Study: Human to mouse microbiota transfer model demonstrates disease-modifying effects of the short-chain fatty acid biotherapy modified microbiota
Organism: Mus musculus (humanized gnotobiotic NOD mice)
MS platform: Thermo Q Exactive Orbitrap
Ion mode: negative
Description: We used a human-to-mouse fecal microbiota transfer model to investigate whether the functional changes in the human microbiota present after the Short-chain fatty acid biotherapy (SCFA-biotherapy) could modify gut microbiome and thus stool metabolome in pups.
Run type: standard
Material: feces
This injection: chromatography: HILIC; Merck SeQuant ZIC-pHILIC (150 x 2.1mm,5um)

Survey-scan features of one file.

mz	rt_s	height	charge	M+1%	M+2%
685.7761	728	8.4e4	-	-	-
100.9923	728	7.8e4	-	-	-
738.7579	728	5.9e4	-	-	-
844.7203	728	3.9e4	-	-	-
785.7217	728	3.8e4	-	-	-
701.7508	728	3.4e4	-	-	-
298.1898	728	3.3e4	-	-	-
674.7943	728	3.2e4	-	-	-
348.3876	729	8.9e4	-	-	-
620.7827	729	5.4e4	-	-	-
94.9642	729	4.2e4	-	-	-
461.8367	729	3.4e4	-	-	-
779.7300	729	3.2e4	-	-	-
453.8499	730	7.4e4	-	-	-
295.9068	730	6.8e4	-	-	-
140.0717	730	5.5e4	-	-	-
376.8662	730	4.6e4	-	-	-
345.8792	730	4.4e4	-	-	-
668.7686	730	3.6e4	-	-	-
320.9027	731	4.9e4	-	-	-
353.0068	732	5.2e4	-	-	-
179.0562	732	4.3e4	-	-	-
504.8583	732	4.0e4	-	-	-
696.7763	732	3.5e4	-	-	-
100.9787	734	6.8e4	-	-	-
776.7207	734	3.6e4	-	-	-
864.7255	734	3.5e4	-	-	-
704.7600	734	3.2e4	-	-	-
143.0349	734	3.2e4	-	-	-
336.8960	735	9.3e4	-	-	-
670.7560	735	5.8e4	-	-	-
874.6937	735	4.7e4	-	-	-
598.7965	735	4.6e4	-	-	-
584.7937	735	4.5e4	-	-	-
462.8692	736	9.6e4	-	-	-
646.7805	736	4.5e4	-	-	-
299.0626	737	6.1e4	-	-	-
303.9055	737	4.1e4	-	-	-
499.9065	737	3.5e4	-	-	-
947.6693	737	3.4e4	-	-	-
382.9509	737	3.4e4	-	-	-
393.9417	738	5.5e4	-	-	-
325.9040	738	4.3e4	-	-	-
365.0343	738	4.3e4	-	-	-
384.8749	738	4.0e4	-	-	-
626.7796	738	4.0e4	-	-	-
435.9335	738	3.3e4	-	-	-
455.9291	738	3.2e4	-	-	-
418.8587	738	4.8e4	-	-	-
601.8028	738	4.6e4	-	-	-
732.7429	738	3.7e4	-	-	-
413.9375	738	3.5e4	-	-	-
143.0713	738	3.3e4	-	-	-
542.8076	739	5.4e4	-	-	-
504.3251	739	5.1e4	-	-	-
852.7067	739	3.9e4	-	-	-
496.8981	739	3.3e4	-	-	-
259.0700	740	1.2e5	-	-	-
127.8973	740	1.2e5	-	-	-
618.8054	740	4.4e4	-	-	-
136.8628	742	1.1e5	-	-	-
129.0193	742	3.7e4	-	-	-
526.8350	743	6.5e4	-	-	-
386.8681	743	6.0e4	-	-	-
398.8613	743	4.1e4	-	-	-
187.0613	743	3.3e4	-	-	-
757.7399	743	3.2e4	-	-	-
101.9889	744	1.1e5	-	-	-
387.0159	744	3.8e4	-	-	-
116.0716	744	3.6e4	-	-	-
554.8347	744	3.2e4	-	-	-
485.8517	745	3.2e4	-	-	-
185.9714	746	5.5e4	-	-	-
340.9602	746	3.9e4	-	-	-
150.0421	746	3.7e4	-	-	-
701.7521	746	3.4e4	-	-	-
1098.6504	746	3.2e4	-	-	-
714.4750	747	3.5e4	-	-	-
456.9113	748	4.1e4	-	-	-
842.7031	748	3.2e4	-	-	-
195.0637	749	1.0e5	-	-	-
105.0193	749	8.3e4	-	-	-
592.0216	749	3.8e4	-	-	-
512.9556	749	3.5e4	-	-	-
86.0372	750	9.0e4	-	-	-
537.8303	750	4.3e4	-	-	-
345.8790	750	4.0e4	-	-	-
464.0762	750	4.0e4	-	-	-
637.7728	750	3.5e4	-	-	-
142.0509	750	3.3e4	-	-	-
356.8851	751	3.2e4	-	-	-
140.9337	751	3.2e4	-	-	-
358.1118	752	1.1e5	-	-	-
715.4713	752	5.3e4	-	-	-
826.7295	752	4.8e4	-	-	-
648.7706	752	3.7e4	-	-	-
153.0170	752	3.3e4	-	-	-
235.0562	752	3.2e4	-	-	-
100.9798	753	4.8e4	-	-	-
535.2896	753	3.8e4	-	-	-
760.7492	753	3.6e4	-	-	-
380.0936	753	3.5e4	-	-	-
668.7672	753	3.2e4	-	-	-
296.1113	754	8.5e4	-	-	-
100.9786	754	7.4e4	-	-	-
597.3862	754	4.0e4	-	-	-
548.8222	754	3.7e4	-	-	-
702.7837	754	3.2e4	-	-	-
844.7224	754	4.5e4	-	-	-
568.8314	755	7.2e4	-	-	-
246.9422	755	4.1e4	-	-	-
187.0249	756	4.3e4	-	-	-
431.8678	757	7.4e4	-	-	-
196.0235	757	4.9e4	-	-	-
125.0243	758	1.8e5	-	-	-
796.7198	758	4.8e4	-	-	-
785.7237	758	3.3e4	-	-	-
184.0614	758	3.2e4	-	-	-
473.3111	758	3.2e4	-	-	-
771.7397	759	7.1e4	-	-	-
250.9397	759	6.4e4	-	-	-
101.0242	759	5.8e4	-	-	-
129.0193	760	4.0e4	-	-	-
186.9723	760	4.0e4	-	-	-
100.9986	760	3.9e4	-	-	-
152.0329	761	5.3e4	-	-	-
157.0036	761	3.4e4	-	-	-
1008.6483	761	3.1e4	-	-	-
228.9562	762	8.1e4	-	-	-
114.0559	762	5.1e4	-	-	-
524.8679	762	3.8e4	-	-	-
381.0285	762	3.8e4	-	-	-
395.8532	762	3.7e4	-	-	-
1098.6475	763	4.0e4	-	-	-
120.9488	763	3.2e4	-	-	-
844.7187	764	3.7e4	-	-	-
111.0157	765	6.6e4	-	-	-
420.8772	765	4.2e4	-	-	-
398.8615	765	3.4e4	-	-	-
396.8593	765	3.3e4	-	-	-
100.9740	766	6.6e4	-	-	-
144.9873	766	3.2e4	-	-	-
100.9925	767	7.5e4	-	-	-
144.9709	767	6.1e4	-	-	-
134.9731	767	4.8e4	-	-	-
589.9106	767	4.1e4	-	-	-
504.8594	767	3.5e4	-	-	-
294.8863	767	3.1e4	-	-	-
349.0261	768	7.4e4	-	-	-
112.0232	768	6.8e4	-	-	-
468.8978	768	5.4e4	-	-	-
521.8804	768	5.2e4	-	-	-
331.0162	768	3.9e4	-	-	-
180.9582	768	3.4e4	-	-	-
96.9882	769	8.0e4	-	-	-
438.9201	769	7.6e4	-	-	-
376.8662	769	4.0e4	-	-	-
752.7349	769	4.0e4	-	-	-
365.9415	770	9.8e4	-	-	-
385.9383	770	8.2e4	-	-	-
1036.6469	770	6.2e4	-	-	-
189.9428	770	5.9e4	-	-	-
418.8598	770	5.0e4	-	-	-
513.8968	770	4.2e4	-	-	-
436.9795	770	4.0e4	-	-	-
838.7063	770	3.4e4	-	-	-
501.8186	770	3.3e4	-	-	-
471.9062	770	8.5e4	-	-	-
428.8595	770	4.7e4	-	-	-
295.4054	770	4.4e4	-	-	-
243.0622	771	1.7e5	-	-	-
176.9917	771	5.6e4	-	-	-
414.9980	771	5.3e4	-	-	-
696.7750	771	4.1e4	-	-	-
435.9124	771	3.5e4	-	-	-
184.0617	771	3.2e4	-	-	-
930.6884	772	2.0e5	-	-	-
146.9796	772	6.3e4	-	-	-
362.9331	772	5.9e4	-	-	-
415.9155	772	4.9e4	-	-	-
579.2399	772	4.2e4	-	-	-
158.9442	772	4.2e4	-	-	-
409.8645	772	4.2e4	-	-	-
668.7687	772	3.7e4	-	-	-
345.1342	773	1.3e5	1	28	-
235.0360	773	1.0e5	-	-	-
418.9241	773	7.9e4	-	-	-
353.8886	773	5.4e4	-	-	-
215.8377	773	5.2e4	-	-	-
566.8785	773	4.4e4	-	-	-
226.8012	774	7.8e4	-	-	-
743.7365	774	5.0e4	-	-	-
368.8684	775	5.8e4	-	-	-
138.9703	775	3.4e4	-	-	-
537.8305	776	3.5e4	-	-	-
406.8698	777	4.1e4	-	-	-
844.7198	777	3.9e4	-	-	-
135.0299	777	3.6e4	-	-	-
579.8116	778	1.1e5	-	-	-
102.9898	778	8.2e4	-	-	-
100.9785	778	6.6e4	-	-	-
473.8589	778	6.2e4	-	-	-
442.8583	778	4.6e4	-	-	-
565.8231	778	3.7e4	-	-	-
826.7214	778	3.3e4	-	-	-
849.6996	778	3.2e4	-	-	-
559.8138	779	1.2e5	-	-	-
224.8034	779	1.1e5	-	-	-
392.8546	779	5.5e4	-	-	-
428.8595	779	5.5e4	-	-	-
395.8531	779	5.2e4	-	-	-
964.6591	779	3.4e4	-	-	-
314.0307	779	3.2e4	-	-	-
556.8069	780	2.0e5	-	-	-
401.8706	780	1.5e5	-	-	-
715.7515	780	1.1e5	-	-	-
852.7081	780	4.5e4	-	-	-
694.7594	780	4.4e4	-	-	-
319.8784	780	4.0e4	-	-	-
389.8765	781	1.3e5	-	-	-
810.7231	781	5.6e4	-	-	-
752.7358	781	4.3e4	-	-	-
398.8618	781	3.9e4	-	-	-
381.8686	781	3.6e4	-	-	-
679.7640	781	3.5e4	-	-	-
401.3693	782	7.8e4	-	-	-
618.8057	782	6.6e4	-	-	-
436.8434	782	4.8e4	-	-	-
356.8847	782	4.2e4	-	-	-
139.0071	782	3.4e4	-	-	-
718.7599	783	1.9e5	-	-	-
654.7862	783	6.7e4	-	-	-
946.6595	783	6.2e4	-	-	-
365.8747	783	6.0e4	-	-	-
696.7747	783	5.1e4	-	-	-
248.8950	783	3.7e4	-	-	-
157.0036	783	3.5e4	-	-	-
451.8763	783	3.2e4	-	-	-
356.9040	784	1.3e5	-	-	-
629.7857	784	1.0e5	-	-	-
590.8132	784	8.1e4	-	-	-
151.0611	784	8.1e4	-	-	-
233.0666	784	7.5e4	-	-	-
701.7503	784	4.5e4	-	-	-
743.7392	784	4.1e4	-	-	-
557.3064	784	4.0e4	-	-	-
325.9042	784	3.6e4	-	-	-
550.7893	784	3.5e4	-	-	-
418.8616	784	3.5e4	-	-	-
87.0086	784	3.3e4	-	-	-
191.0265	785	1.1e5	-	-	-
841.7115	785	6.1e4	-	-	-
144.9708	785	5.8e4	-	-	-
537.8304	785	4.5e4	-	-	-
779.7293	785	4.0e4	-	-	-
860.6976	785	3.8e4	-	-	-
191.0745	786	1.3e5	-	-	-
768.7325	786	7.8e4	-	-	-
335.8994	786	7.5e4	-	-	-
145.9837	786	7.3e4	-	-	-
673.7633	786	5.9e4	-	-	-
825.7269	786	5.7e4	-	-	-
791.7381	786	5.3e4	-	-	-
732.7440	786	5.1e4	-	-	-
167.9609	786	4.1e4	-	-	-
1114.6175	786	3.9e4	-	-	-
373.8588	786	3.7e4	-	-	-
464.8240	786	3.7e4	-	-	-
905.6902	786	3.5e4	-	-	-
420.8773	786	3.4e4	-	-	-
276.0333	786	1.7e5	-	-	-
665.7778	786	1.1e5	-	-	-
908.7054	786	9.5e4	-	-	-
758.7516	786	5.4e4	-	-	-
757.7405	786	5.2e4	-	-	-
509.0934	786	4.8e4	-	-	-
253.0306	786	4.6e4	-	-	-
140.9659	786	4.5e4	-	-	-
231.0489	786	3.9e4	-	-	-
146.0246	786	3.3e4	-	-	-
275.0383	787	1.5e5	-	-	-
253.0565	787	1.1e5	-	-	-
802.7394	787	6.7e4	-	-	-
776.7196	787	4.5e4	-	-	-
441.8631	787	4.5e4	-	-	-
230.9360	787	3.7e4	-	-	-
295.4059	787	3.6e4	-	-	-
141.0193	787	3.6e4	-	-	-
143.0712	787	3.5e4	-	-	-
735.7494	788	8.1e4	-	-	-
368.3834	788	7.8e4	-	-	-
567.8003	788	5.1e4	-	-	-
320.9024	788	5.0e4	-	-	-
799.7291	788	4.5e4	-	-	-
515.8498	788	3.9e4	-	-	-
970.6830	788	3.6e4	-	-	-
213.0380	789	8.0e4	-	-	-
439.8503	789	7.6e4	-	-	-
671.7876	789	3.9e4	-	-	-
1014.6679	790	1.0e5	-	-	-
100.9767	790	6.4e4	-	-	-
874.6920	790	5.8e4	-	-	-
709.7357	790	3.8e4	-	-	-
378.8862	791	1.8e5	-	-	-
534.8222	791	6.7e4	-	-	-
373.8843	791	6.7e4	-	-	-
897.6990	791	4.0e4	-	-	-
173.0454	791	3.7e4	-	-	-
402.8382	791	3.4e4	-	-	-
206.9397	791	3.3e4	-	-	-
752.7357	792	6.6e4	-	-	-
1030.6384	792	5.0e4	-	-	-
229.9352	792	4.9e4	-	-	-
202.9188	792	3.5e4	-	-	-
191.0843	793	8.4e4	-	-	-
398.3607	793	6.9e4	-	-	-
620.7818	793	5.3e4	-	-	-
495.8367	793	4.5e4	-	-	-
435.8463	793	3.6e4	-	-	-
830.7269	793	3.6e4	-	-	-
138.9703	793	3.2e4	-	-	-
408.8545	794	1.7e5	-	-	-
679.7604	794	7.8e4	-	-	-
348.8875	794	6.6e4	-	-	-
779.7216	794	3.6e4	-	-	-
813.7300	794	3.4e4	-	-	-
704.7596	795	4.7e4	-	-	-
648.7695	795	4.4e4	-	-	-
864.7194	795	3.2e4	-	-	-
352.0669	795	3.2e4	-	-	-
576.8026	796	1.4e5	-	-	-
662.7697	796	1.2e5	-	-	-
746.7450	796	5.3e4	-	-	-
694.7606	796	4.6e4	-	-	-
621.8118	796	3.7e4	-	-	-
398.8614	796	3.6e4	-	-	-
760.7469	796	3.5e4	-	-	-
860.6981	796	3.2e4	-	-	-
336.8955	797	9.7e4	-	-	-
894.6935	797	5.0e4	-	-	-
501.8181	797	3.2e4	-	-	-
85.0293	799	1.9e5	-	-	-
129.0089	799	7.8e4	-	-	-
693.7655	799	7.7e4	-	-	-
100.9785	799	6.8e4	-	-	-
838.7074	799	6.1e4	-	-	-
858.7004	799	5.8e4	-	-	-
129.0316	799	4.6e4	-	-	-
844.7255	799	4.4e4	-	-	-
829.7001	799	3.7e4	-	-	-
210.0807	799	3.2e4	-	-	-
314.9003	800	9.5e4	-	-	-
396.8597	800	4.1e4	-	-	-
201.0404	800	4.0e4	-	-	-
886.7194	800	3.7e4	-	-	-
659.7613	801	7.5e4	-	-	-
788.7301	801	7.2e4	-	-	-
785.7253	801	5.9e4	-	-	-
774.7327	801	4.4e4	-	-	-
461.8362	801	3.9e4	-	-	-
1098.6479	801	3.6e4	-	-	-
523.8188	802	1.6e5	-	-	-
386.8680	802	8.8e4	-	-	-
562.7975	802	8.7e4	1	24	-
295.4056	802	5.0e4	-	-	-
561.7844	802	4.3e4	-	-	-
451.8433	802	3.5e4	-	-	-
187.0248	802	9.9e4	-	-	-
682.7677	802	8.8e4	-	-	-
791.7380	802	3.8e4	-	-	-
535.2896	802	3.8e4	-	-	-
420.8768	802	3.7e4	-	-	-
707.7670	802	3.2e4	-	-	-
315.0343	802	3.2e4	-	-	-
554.8336	803	4.1e4	-	-	-
964.6648	803	3.5e4	-	-	-
218.0670	804	3.5e4	-	-	-
468.8301	805	3.3e4	-	-	-
170.9968	806	8.9e4	-	-	-
481.8419	806	6.8e4	-	-	-
118.0509	806	5.0e4	-	-	-
674.7926	806	4.6e4	-	-	-
418.8597	807	4.8e4	-	-	-
406.8701	807	4.0e4	-	-	-
207.9535	807	3.3e4	-	-	-
489.8255	808	3.9e4	-	-	-
726.7453	809	4.5e4	-	-	-
570.7851	809	3.2e4	-	-	-
100.9925	810	6.8e4	-	-	-
712.7434	811	1.2e5	-	-	-
668.7707	811	4.6e4	-	-	-
614.7649	811	3.9e4	-	-	-
714.4743	811	3.7e4	-	-	-
280.9041	812	4.7e4	-	-	-
190.9437	812	3.5e4	-	-	-
464.8232	812	3.3e4	-	-	-
292.3969	814	7.7e4	-	-	-
174.9543	814	4.0e4	-	-	-
515.8492	814	3.8e4	-	-	-
557.3055	814	3.6e4	-	-	-
